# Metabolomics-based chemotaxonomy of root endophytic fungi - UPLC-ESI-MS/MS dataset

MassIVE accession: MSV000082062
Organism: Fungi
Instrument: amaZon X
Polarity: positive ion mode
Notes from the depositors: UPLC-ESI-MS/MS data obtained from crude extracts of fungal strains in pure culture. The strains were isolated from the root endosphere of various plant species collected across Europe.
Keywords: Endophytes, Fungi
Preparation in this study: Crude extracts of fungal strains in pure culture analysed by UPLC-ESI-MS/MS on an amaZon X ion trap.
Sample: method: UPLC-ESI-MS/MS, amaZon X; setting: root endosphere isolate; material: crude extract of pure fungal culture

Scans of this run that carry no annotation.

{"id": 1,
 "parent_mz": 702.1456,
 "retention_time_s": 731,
 "mz": [682.5681, 682.8243, 683.6744, 685.4364, 664.4189, 657.3657, 330.1192, 482.2211, 400.3345, 666.6747, 195.0530, 665.5987, 657.5804, 685.8991, 387.3343, 350.0220, 334.1780, 365.1157, 684.4912, 632.4907, 281.9818, 544.3978],
 "i": [1.00, 0.39, 0.29, 0.26, 0.22, 0.18, 0.16, 0.15, 0.14, 0.14, 0.13, 0.13, 0.12, 0.12, 0.11, 0.11, 0.10, 0.10, 0.10, 0.10, 0.09, 0.08]}

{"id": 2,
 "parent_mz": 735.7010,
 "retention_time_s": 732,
 "mz": [716.4104, 717.5056, 700.8350, 652.1406, 702.5295, 452.1417, 522.1467, 698.2947, 594.4366, 699.5255, 523.1697, 668.8322, 622.3661, 701.7722, 358.1475, 344.1472, 483.1573, 480.1988, 377.3083, 654.2094, 538.5214, 377.0216],
 "i": [1.00, 0.64, 0.49, 0.46, 0.32, 0.28, 0.27, 0.27, 0.25, 0.24, 0.22, 0.22, 0.21, 0.20, 0.19, 0.19, 0.19, 0.18, 0.18, 0.18, 0.16, 0.15]}

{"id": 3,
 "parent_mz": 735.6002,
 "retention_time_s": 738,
 "mz": [523.3164, 522.2962, 701.5870, 646.3900, 524.2569, 716.4955, 647.3619, 716.2561, 718.5109, 702.5591, 688.6060, 321.3350, 652.5475, 717.3191, 403.0200, 391.0174, 382.1154, 497.1811, 440.1156, 703.4376, 481.1170, 404.1154],
 "i": [1.00, 0.74, 0.49, 0.44, 0.42, 0.24, 0.23, 0.21, 0.20, 0.20, 0.20, 0.19, 0.18, 0.17, 0.17, 0.16, 0.16, 0.16, 0.15, 0.14, 0.14, 0.13]}

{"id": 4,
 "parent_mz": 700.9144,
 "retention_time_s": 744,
 "mz": [682.5220, 683.6041, 684.2587, 681.6973, 672.4133, 459.0816, 673.1158, 684.6470, 684.4883, 306.9406, 665.4598, 364.1468, 663.5514, 556.2720, 666.6731, 523.2717, 259.0217, 685.3062, 670.3679, 543.4912, 553.0542, 654.5063],
 "i": [1.00, 0.89, 0.37, 0.36, 0.16, 0.14, 0.14, 0.12, 0.12, 0.12, 0.11, 0.10, 0.10, 0.09, 0.09, 0.09, 0.09, 0.09, 0.09, 0.09, 0.08, 0.08]}

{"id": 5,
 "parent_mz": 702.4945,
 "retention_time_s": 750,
 "mz": [683.6384, 682.5603, 672.5168, 684.4843, 664.8930, 518.2134, 405.3032, 531.1964, 476.1594, 656.4662, 673.5533, 492.1678, 654.2786, 218.9316, 700.4498, 360.1468, 542.1478, 614.3342, 384.1257, 683.2752, 295.0793, 682.7482],
 "i": [1.00, 0.99, 0.83, 0.36, 0.31, 0.29, 0.29, 0.27, 0.25, 0.23, 0.21, 0.20, 0.19, 0.19, 0.19, 0.18, 0.17, 0.17, 0.16, 0.16, 0.16, 0.15]}

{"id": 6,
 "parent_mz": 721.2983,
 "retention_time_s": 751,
 "mz": [719.4429, 702.5727, 578.3785, 562.3038, 408.0078, 326.1781, 704.7366, 621.0539, 667.9336, 684.6193, 338.8923, 504.2359, 703.4819, 686.4637, 438.9742, 463.0755, 704.3398, 391.0295, 642.4914, 675.5095, 684.4683, 685.2637],
 "i": [1.00, 0.54, 0.23, 0.15, 0.12, 0.12, 0.12, 0.11, 0.11, 0.11, 0.11, 0.10, 0.10, 0.10, 0.10, 0.09, 0.09, 0.09, 0.09, 0.09, 0.09, 0.09]}

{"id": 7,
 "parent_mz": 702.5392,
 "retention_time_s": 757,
 "mz": [683.5626, 682.5901, 684.5931, 447.0260, 562.3054, 439.0219, 591.3972, 439.3995, 478.0218, 426.2330, 631.3343, 545.3658, 625.5610, 612.2719, 282.1153, 559.4701, 571.2410, 654.9925, 432.9908, 620.9911, 659.5229, 523.3656],
 "i": [1.00, 0.79, 0.49, 0.28, 0.22, 0.17, 0.16, 0.16, 0.16, 0.16, 0.15, 0.15, 0.14, 0.13, 0.13, 0.13, 0.12, 0.11, 0.11, 0.11, 0.11, 0.10]}

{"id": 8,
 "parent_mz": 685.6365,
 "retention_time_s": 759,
 "mz": [666.5673, 667.6182, 668.6648, 669.6336, 668.4001, 506.1472, 666.3083, 627.2614, 618.4098, 515.3027, 404.9315, 530.2461, 632.4597, 346.8659, 322.0285, 630.6154, 631.2408, 486.8972, 604.1780, 300.2197, 496.5526, 391.1429],
 "i": [1.00, 0.65, 0.40, 0.33, 0.30, 0.26, 0.25, 0.23, 0.22, 0.19, 0.18, 0.16, 0.16, 0.16, 0.15, 0.15, 0.15, 0.14, 0.14, 0.13, 0.13, 0.12]}

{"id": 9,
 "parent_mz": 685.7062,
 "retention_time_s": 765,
 "mz": [666.4860, 668.5817, 667.5391, 669.5402, 651.3984, 391.1364, 667.7611, 666.7542, 477.0673, 493.1470, 283.1362, 602.0265, 650.6011, 621.4941, 437.0219, 639.5392, 357.8343, 638.3044, 403.9793, 513.2719, 487.1964, 357.0842],
 "i": [1.00, 0.99, 0.58, 0.57, 0.55, 0.37, 0.29, 0.28, 0.26, 0.24, 0.22, 0.20, 0.20, 0.20, 0.19, 0.19, 0.16, 0.15, 0.15, 0.15, 0.15, 0.15]}

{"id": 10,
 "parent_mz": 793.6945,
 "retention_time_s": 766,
 "mz": [513.2095, 711.3250, 621.3408, 710.3104, 514.2109, 623.4112, 712.2681, 380.9537, 622.4882, 512.1406, 774.6042, 491.2155, 463.1398, 382.0827, 255.0170, 515.1779, 718.2749, 334.9257, 500.1782, 509.0843, 378.0533, 745.6472],
 "i": [1.00, 0.75, 0.56, 0.56, 0.31, 0.29, 0.29, 0.20, 0.19, 0.16, 0.16, 0.13, 0.13, 0.12, 0.12, 0.12, 0.11, 0.10, 0.10, 0.09, 0.09, 0.09]}

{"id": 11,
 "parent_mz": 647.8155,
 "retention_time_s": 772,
 "mz": [441.1052, 591.2364, 385.0021, 442.0261, 328.9445, 346.9380, 535.1851, 592.2582, 547.1260, 329.9418, 603.3093, 290.9396, 234.9596, 316.9861, 273.9106, 606.3973, 386.0484, 630.2191, 363.1454, 423.0431, 317.2798, 536.0217],
 "i": [1.00, 0.58, 0.50, 0.43, 0.31, 0.22, 0.18, 0.18, 0.14, 0.13, 0.13, 0.12, 0.12, 0.12, 0.11, 0.11, 0.09, 0.08, 0.08, 0.08, 0.07, 0.07]}

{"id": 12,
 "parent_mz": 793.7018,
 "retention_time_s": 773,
 "mz": [513.1990, 621.3460, 711.3238, 710.2885, 514.2230, 622.4579, 753.2481, 719.4841, 712.3323, 515.2650, 746.4329, 572.2443, 512.1736, 713.3459, 511.2936, 659.2107, 599.4739, 710.4688, 776.2528, 759.4281, 720.4279, 757.3970],
 "i": [1.00, 0.63, 0.57, 0.39, 0.33, 0.21, 0.20, 0.19, 0.18, 0.13, 0.11, 0.11, 0.10, 0.09, 0.09, 0.09, 0.09, 0.08, 0.08, 0.07, 0.07, 0.06]}

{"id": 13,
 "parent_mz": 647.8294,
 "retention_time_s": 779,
 "mz": [441.0311, 591.2891, 385.0025, 442.1100, 328.9391, 234.9653, 592.2328, 613.2605, 290.9733, 479.1279, 566.9593, 535.0499, 480.2744, 329.1028, 629.3102, 546.2095, 423.0146, 346.9989, 464.2876, 630.4908, 217.7721, 317.0975],
 "i": [1.00, 0.79, 0.56, 0.51, 0.31, 0.22, 0.20, 0.16, 0.14, 0.11, 0.09, 0.09, 0.08, 0.08, 0.08, 0.08, 0.08, 0.07, 0.07, 0.07, 0.07, 0.07]}

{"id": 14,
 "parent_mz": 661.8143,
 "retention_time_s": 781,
 "mz": [495.1271, 551.0673, 607.1626, 607.3549, 380.1082, 283.1155, 319.0217, 636.4904, 380.2761, 627.2721, 229.8652, 462.3966, 347.9905, 551.2516, 594.9293, 580.2726, 614.3651, 379.1784, 489.3369, 518.0851, 322.9597, 307.1154],
 "i": [1.00, 0.65, 0.38, 0.33, 0.24, 0.17, 0.16, 0.12, 0.11, 0.10, 0.09, 0.09, 0.09, 0.09, 0.09, 0.08, 0.08, 0.08, 0.08, 0.07, 0.07, 0.06]}

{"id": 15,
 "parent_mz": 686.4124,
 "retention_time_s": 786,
 "mz": [668.5704, 669.5696, 650.5179, 670.4915, 639.4285, 419.0491, 393.0825, 406.9937, 530.3034, 667.5485, 561.3345, 513.3384, 638.5001, 414.1155, 428.0530, 267.9282, 386.1434, 208.9905, 633.6179, 653.3653, 590.0220, 606.0219],
 "i": [1.00, 0.57, 0.22, 0.09, 0.09, 0.09, 0.08, 0.08, 0.07, 0.07, 0.06, 0.06, 0.06, 0.06, 0.05, 0.05, 0.05, 0.05, 0.04, 0.04, 0.04, 0.04]}

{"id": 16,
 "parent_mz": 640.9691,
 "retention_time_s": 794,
 "mz": [283.1328, 284.2579, 283.9734, 623.0344, 441.9280, 388.1172, 339.8365, 624.3088, 254.9593, 608.4905, 603.4292, 550.4596, 354.1195, 573.1779, 600.5529, 479.2093, 311.0845, 495.2407, 557.8962, 621.9915, 367.9280, 268.1155],
 "i": [1.00, 0.23, 0.18, 0.17, 0.17, 0.15, 0.14, 0.14, 0.12, 0.11, 0.11, 0.10, 0.10, 0.09, 0.09, 0.09, 0.09, 0.08, 0.08, 0.07, 0.07, 0.07]}

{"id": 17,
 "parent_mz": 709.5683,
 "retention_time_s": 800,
 "mz": [693.2821, 663.3246, 694.3216, 695.3185, 653.2333, 664.3337, 607.3054, 665.5161, 608.1615, 609.2742, 655.2653, 654.1568, 489.0218, 638.1783, 691.3992, 446.8901, 663.6335, 551.8398, 521.0018, 639.2168, 410.2935, 707.5957],
 "i": [1.00, 0.66, 0.58, 0.55, 0.22, 0.19, 0.18, 0.13, 0.11, 0.10, 0.08, 0.07, 0.06, 0.05, 0.05, 0.05, 0.05, 0.05, 0.04, 0.04, 0.04, 0.04]}

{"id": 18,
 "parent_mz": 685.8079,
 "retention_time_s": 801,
 "mz": [668.5531, 669.5878, 650.5790, 668.6632, 651.5803, 513.0978, 666.4646, 300.0700, 629.5486, 632.5117, 621.4528, 515.2457, 667.5660, 515.0527, 238.0843, 529.1611, 504.8974, 428.0915, 639.6290, 364.1159, 602.4908, 650.1993],
 "i": [1.00, 0.49, 0.19, 0.13, 0.12, 0.10, 0.08, 0.07, 0.07, 0.07, 0.05, 0.05, 0.04, 0.04, 0.04, 0.04, 0.04, 0.04, 0.04, 0.04, 0.04, 0.04]}

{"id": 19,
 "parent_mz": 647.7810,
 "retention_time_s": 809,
 "mz": [441.0714, 591.2134, 385.0217, 347.0068, 442.0699, 592.4139, 440.1513, 592.2184, 566.4341, 421.1155, 291.9068, 591.4889, 459.1102, 505.1779, 443.1201, 513.1157, 564.0911, 559.0216, 440.7422, 330.0876, 564.2427, 593.3058],
 "i": [1.00, 0.31, 0.28, 0.19, 0.18, 0.13, 0.12, 0.12, 0.12, 0.11, 0.09, 0.08, 0.06, 0.06, 0.06, 0.05, 0.05, 0.05, 0.04, 0.04, 0.03, 0.03]}

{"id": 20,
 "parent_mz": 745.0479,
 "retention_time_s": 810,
 "mz": [463.1991, 464.0244, 664.2428, 664.6237, 700.3661, 630.3348, 666.2452, 515.2451, 727.3090, 743.2486, 574.4282, 608.2751, 313.1469, 665.2932, 717.4072, 645.1781, 605.5842, 331.8342, 690.8343, 608.0842, 681.4922, 649.4282],
 "i": [1.00, 0.97, 0.64, 0.37, 0.36, 0.34, 0.34, 0.33, 0.30, 0.28, 0.28, 0.27, 0.26, 0.25, 0.23, 0.22, 0.21, 0.20, 0.18, 0.18, 0.18, 0.17]}

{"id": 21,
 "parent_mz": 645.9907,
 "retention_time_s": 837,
 "mz": [565.2499, 573.3032, 601.3912, 422.9830, 363.0222, 563.3025, 436.9591, 459.9908, 627.5840, 331.0530, 283.1466, 258.0836, 598.4951, 366.1158, 306.8651, 565.5728, 189.1470, 418.8966, 604.4896, 598.3040, 500.3639, 235.9270],
 "i": [1.00, 0.78, 0.72, 0.66, 0.41, 0.38, 0.33, 0.31, 0.29, 0.29, 0.28, 0.25, 0.24, 0.23, 0.22, 0.20, 0.19, 0.18, 0.16, 0.16, 0.16, 0.13]}

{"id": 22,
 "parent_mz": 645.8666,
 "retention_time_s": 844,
 "mz": [360.1782, 626.4282, 587.4280, 579.3344, 306.2093, 539.3342, 513.0261, 257.9003, 250.8991, 335.8971, 627.1779, 628.8364, 505.1153, 311.0840, 475.1739, 588.3641, 565.0516, 419.0207, 225.9585, 479.0475, 425.1429, 318.9875],
 "i": [1.00, 0.78, 0.49, 0.45, 0.40, 0.37, 0.37, 0.36, 0.28, 0.28, 0.25, 0.24, 0.23, 0.23, 0.21, 0.14, 0.14, 0.11, 0.08, 0.07, 0.04, 0.03]}

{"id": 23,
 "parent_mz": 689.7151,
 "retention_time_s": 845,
 "mz": [607.2100, 404.8970, 373.1048, 353.9905, 502.9573, 557.1782, 672.5404, 530.2720, 326.8968, 670.3352, 559.1628, 642.2803, 462.9910, 608.3661, 644.3342, 607.5605, 365.1154, 391.1476, 392.1465, 395.8026, 575.3311, 579.2721],
 "i": [1.00, 0.53, 0.46, 0.45, 0.41, 0.41, 0.38, 0.36, 0.26, 0.25, 0.24, 0.23, 0.22, 0.20, 0.20, 0.19, 0.18, 0.18, 0.17, 0.16, 0.16, 0.15]}

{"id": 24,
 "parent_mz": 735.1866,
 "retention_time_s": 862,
 "mz": [653.3011, 501.2147, 519.2252, 654.2789, 385.0977, 502.1899, 520.2439, 521.1592, 655.2347, 652.7094, 533.2100, 518.3928, 733.4600, 716.4183, 636.2595, 386.0596, 517.1642, 520.8848, 504.2331, 503.2418, 716.6973],
 "i": [1.00, 0.83, 0.56, 0.48, 0.28, 0.19, 0.17, 0.09, 0.07, 0.07, 0.06, 0.06, 0.06, 0.05, 0.04, 0.04, 0.04, 0.04, 0.04, 0.03, 0.03]}

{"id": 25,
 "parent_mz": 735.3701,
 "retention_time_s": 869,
 "mz": [733.4547, 520.1755, 654.1700, 501.1505, 385.1204, 690.5287, 716.3636, 717.4312, 502.2193, 315.0218, 691.3446, 654.3726, 698.7410, 484.1811, 716.6392, 655.2399, 450.8971, 386.0291, 687.3584, 519.8035, 655.0570, 579.6783],
 "i": [1.00, 0.95, 0.89, 0.81, 0.49, 0.47, 0.40, 0.31, 0.31, 0.30, 0.30, 0.29, 0.28, 0.27, 0.27, 0.26, 0.24, 0.24, 0.22, 0.21, 0.20, 0.19]}

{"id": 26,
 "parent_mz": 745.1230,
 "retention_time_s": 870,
 "mz": [663.3936, 664.3624, 665.3586, 607.2869, 608.2211, 743.3948],
 "i": [1.00, 0.49, 0.12, 0.11, 0.04, 0.03]}

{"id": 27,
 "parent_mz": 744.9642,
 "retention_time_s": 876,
 "mz": [663.3674, 664.3929, 607.3562, 608.2576, 665.3225],
 "i": [1.00, 0.59, 0.16, 0.15, 0.14]}

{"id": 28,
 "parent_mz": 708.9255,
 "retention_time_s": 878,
 "mz": [663.4013, 664.3080, 607.3318, 608.3553, 663.6202, 665.3140, 609.2894],
 "i": [1.00, 0.49, 0.29, 0.18, 0.11, 0.06, 0.04]}

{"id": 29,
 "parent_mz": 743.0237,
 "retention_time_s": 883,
 "mz": [663.3767, 664.3599, 607.3130, 608.2374, 665.4688],
 "i": [1.00, 0.44, 0.11, 0.06, 0.05]}

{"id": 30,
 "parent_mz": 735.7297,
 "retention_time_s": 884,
 "mz": [654.3296, 653.3826, 655.5029, 655.2444, 733.3849, 654.8746, 656.3102, 715.4498, 472.2719, 733.5880, 652.8158, 716.4510, 384.9984, 576.1470, 534.2202, 717.3846, 657.2133, 498.2091, 636.3926],
 "i": [1.00, 0.31, 0.30, 0.23, 0.14, 0.08, 0.08, 0.07, 0.06, 0.05, 0.05, 0.04, 0.04, 0.04, 0.04, 0.04, 0.03, 0.03, 0.03]}

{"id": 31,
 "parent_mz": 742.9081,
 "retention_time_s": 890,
 "mz": [663.3909, 664.3326, 607.2665, 608.2644],
 "i": [1.00, 0.44, 0.12, 0.06]}

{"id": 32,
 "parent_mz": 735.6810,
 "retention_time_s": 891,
 "mz": [655.4677, 655.1400, 733.4817, 454.1117, 716.6579, 533.1158, 654.2737, 498.1782, 474.2647, 336.2717, 535.3964, 717.5762, 656.3228, 363.2093, 653.3339, 653.8364, 718.6166, 689.6777, 717.3688, 454.2314, 668.5227, 716.3418],
 "i": [1.00, 0.67, 0.54, 0.53, 0.50, 0.40, 0.34, 0.30, 0.23, 0.23, 0.21, 0.19, 0.18, 0.17, 0.16, 0.16, 0.15, 0.15, 0.14, 0.14, 0.14, 0.12]}

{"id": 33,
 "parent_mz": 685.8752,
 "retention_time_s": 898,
 "mz": [639.1792, 621.4280, 605.1780, 623.4349, 238.8656, 599.1779, 196.0842, 528.3961, 668.3361, 515.1469, 427.3965, 622.3970, 666.7406, 573.3328, 288.0206, 330.1454, 558.3395, 433.9293, 503.1732, 571.6723, 282.0180],
 "i": [1.00, 0.99, 0.80, 0.61, 0.53, 0.51, 0.48, 0.47, 0.46, 0.45, 0.36, 0.36, 0.30, 0.28, 0.19, 0.18, 0.17, 0.16, 0.11, 0.10, 0.10]}

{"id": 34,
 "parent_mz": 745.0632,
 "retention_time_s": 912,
 "mz": [664.3680, 663.4727, 665.3736, 608.3345, 664.6083, 464.1561, 609.2235, 661.2452, 662.2097, 743.3768, 463.9719, 489.1264, 665.6113, 571.3967, 283.2092, 666.3016, 610.3030, 482.3029, 667.4941],
 "i": [1.00, 0.23, 0.23, 0.13, 0.12, 0.12, 0.12, 0.11, 0.06, 0.06, 0.04, 0.04, 0.04, 0.04, 0.03, 0.03, 0.03, 0.03, 0.03]}

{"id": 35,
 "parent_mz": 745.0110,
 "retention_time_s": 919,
 "mz": [664.4212, 665.3599, 664.6500, 552.1163, 663.2751, 717.5558, 685.3346, 349.9593, 487.3036, 372.9904, 447.3058, 663.5344, 661.5840],
 "i": [1.00, 0.50, 0.15, 0.15, 0.14, 0.12, 0.11, 0.08, 0.08, 0.08, 0.07, 0.07, 0.06]}

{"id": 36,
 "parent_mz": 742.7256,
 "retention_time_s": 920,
 "mz": [663.3506, 664.4739, 664.1611, 607.3105, 664.9898, 723.3586, 687.2731, 665.5079, 704.4595, 675.3033, 662.8398, 616.1477, 509.3342, 699.4912],
 "i": [1.00, 0.35, 0.33, 0.18, 0.06, 0.06, 0.05, 0.05, 0.04, 0.03, 0.03, 0.03, 0.03, 0.03]}

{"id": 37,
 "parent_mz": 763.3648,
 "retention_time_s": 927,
 "mz": [529.2790, 530.1414, 682.3035, 414.1628, 681.9199, 531.3732, 717.4837, 684.3839, 683.3073, 548.2280, 547.9393, 691.3031, 682.6606, 237.0220, 701.4293, 648.2441, 547.3236, 547.0906, 681.5004, 543.2723, 410.9905, 277.8030],
 "i": [1.00, 0.87, 0.78, 0.43, 0.31, 0.28, 0.28, 0.27, 0.27, 0.26, 0.23, 0.23, 0.20, 0.18, 0.17, 0.17, 0.16, 0.14, 0.14, 0.12, 0.12, 0.12]}

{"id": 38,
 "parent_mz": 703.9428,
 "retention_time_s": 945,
 "mz": [569.3052, 418.9994, 570.3026, 284.9280, 644.4904, 263.1456, 622.1333, 435.0283, 658.3659, 571.2596, 587.1156, 418.7464, 282.9907, 525.1388, 306.9591, 617.1802, 621.2543, 336.8351, 435.1797, 656.3026, 447.1779, 277.0220],
 "i": [1.00, 0.58, 0.18, 0.14, 0.13, 0.13, 0.10, 0.07, 0.07, 0.07, 0.07, 0.06, 0.06, 0.06, 0.05, 0.04, 0.04, 0.04, 0.04, 0.04, 0.04, 0.04]}

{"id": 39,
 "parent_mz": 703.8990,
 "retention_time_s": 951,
 "mz": [449.9594, 672.4595, 418.9935, 570.2468, 419.7410, 569.2716, 687.8036, 385.0529, 563.0900, 311.0844, 535.0236, 396.8029, 658.4027, 351.0530, 304.0841, 672.6614, 306.8966, 684.5521, 244.0219, 621.2706, 502.9885, 623.3943],
 "i": [1.00, 0.97, 0.80, 0.73, 0.70, 0.66, 0.64, 0.37, 0.35, 0.31, 0.26, 0.24, 0.24, 0.23, 0.22, 0.22, 0.20, 0.19, 0.18, 0.14, 0.14, 0.12]}

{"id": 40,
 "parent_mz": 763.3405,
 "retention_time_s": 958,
 "mz": [682.2714, 683.3523, 480.1411, 681.4318, 482.1002, 544.4281, 548.1469, 744.4905, 561.1841, 460.0532, 482.4307, 734.5239, 546.2717, 745.4304, 705.3660, 715.3033, 393.9291, 743.4346, 436.3342, 694.5530, 664.5654, 501.1788],
 "i": [1.00, 0.50, 0.49, 0.33, 0.27, 0.21, 0.18, 0.18, 0.17, 0.15, 0.13, 0.12, 0.12, 0.11, 0.11, 0.10, 0.10, 0.10, 0.09, 0.09, 0.08, 0.07]}

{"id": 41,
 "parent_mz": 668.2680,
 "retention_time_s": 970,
 "mz": [587.3214, 586.3341, 588.3840],
 "i": [1.00, 0.48, 0.28]}

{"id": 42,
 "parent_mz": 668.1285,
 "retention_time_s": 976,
 "mz": [587.3005, 586.3473, 588.3351, 311.1007, 651.5531, 666.5725, 586.0243, 531.2175, 633.4594, 587.8371, 427.1467, 598.3660, 575.2090, 365.1472],
 "i": [1.00, 0.57, 0.24, 0.12, 0.12, 0.08, 0.07, 0.06, 0.06, 0.05, 0.05, 0.04, 0.03, 0.03]}
